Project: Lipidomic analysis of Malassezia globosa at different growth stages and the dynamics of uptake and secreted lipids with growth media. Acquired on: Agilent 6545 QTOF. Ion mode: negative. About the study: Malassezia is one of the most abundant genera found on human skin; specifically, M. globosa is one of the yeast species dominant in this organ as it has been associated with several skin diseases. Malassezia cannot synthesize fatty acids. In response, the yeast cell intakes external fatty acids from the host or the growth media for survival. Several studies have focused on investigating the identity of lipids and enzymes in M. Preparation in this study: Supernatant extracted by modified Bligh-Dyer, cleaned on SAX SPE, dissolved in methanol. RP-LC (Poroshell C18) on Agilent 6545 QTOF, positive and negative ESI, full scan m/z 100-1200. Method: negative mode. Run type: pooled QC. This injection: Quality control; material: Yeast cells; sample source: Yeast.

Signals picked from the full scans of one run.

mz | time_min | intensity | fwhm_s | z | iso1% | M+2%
491.315 | 0.96 | 5.4e3 | 3 | - | - | -
941.621 | 0.96 | 3.4e3 | 3 | 1 | 56 | 22
165.979 | 0.97 | 8.0e3 | 3 | - | - | -
955.628 | 0.97 | 5.3e3 | 2 | 1 | 74 | 25
241.145 | 0.97 | 5.0e3 | 3 | - | - | -
492.315 | 0.97 | 1.3e4 | 2 | - | - | -
562.303 | 0.97 | 8.4e3 | 10 | - | - | -
919.604 | 0.97 | 8.0e3 | 5 | - | - | -
484.285 | 0.97 | 3.7e3 | 4 | - | - | -
448.312 | 0.98 | 5.0e5 | 4 | - | - | -
898.627 | 0.98 | 2.4e5 | 2 | 1 | 30 | 6
450.314 | 0.98 | 6.2e4 | 3 | - | - | -
511.304 | 0.98 | 3.5e4 | 3 | 1 | 32 | 8
905.609 | 0.98 | 8.5e3 | 2 | 1 | 50 | -
257.177 | 0.98 | 3.7e3 | 3 | 1 | 16 | -
492.334 | 0.98 | 3.5e3 | 2 | - | - | -
494.312 | 0.98 | 4.1e3 | 3 | - | - | -
536.322 | 0.98 | 3.7e3 | 5 | - | - | -
920.608 | 0.99 | 4.9e3 | 5 | 1 | 37 | -
895.607 | 1.00 | 1.5e4 | 3 | 1 | 62 | -
476.303 | 1.01 | 6.0e4 | 2 | 1 | 28 | 6
925.618 | 1.01 | 5.1e4 | 2 | 1 | 51 | 16
539.299 | 1.01 | 3.8e3 | 2 | 1 | 38 | -
405.267 | 1.01 | 4.2e5 | 3 | 1 | 34 | -
811.538 | 1.01 | 5.0e4 | 2 | 1 | 48 | 17
854.580 | 1.01 | 2.3e4 | 2 | 1 | 49 | 23
508.329 | 1.01 | 9.5e3 | 2 | 1 | 31 | 9
882.575 | 1.01 | 7.2e3 | 2 | 1 | 59 | 29
957.643 | 1.01 | 6.0e3 | 2 | 1 | 63 | 18
953.612 | 1.01 | 5.5e3 | 2 | 1 | 52 | -
449.273 | 1.01 | 4.5e3 | 2 | 1 | 38 | -
326.197 | 1.01 | 3.5e3 | 2 | - | - | -
451.272 | 1.02 | 7.0e4 | 2 | 1 | 27 | -
452.303 | 1.02 | 8.1e3 | 2 | 1 | 40 | -
187.134 | 1.03 | 2.7e4 | 3 | 1 | 13 | -
435.277 | 1.03 | 2.3e4 | 3 | 1 | 27 | 5
141.129 | 1.03 | 5.3e3 | 2 | - | - | -
448.316 | 1.04 | 5.0e5 | 5 | - | - | -
644.436 | 1.04 | 5.6e3 | 3 | 1 | 45 | -
548.205 | 1.04 | 4.7e3 | 4 | 1 | 32 | 26
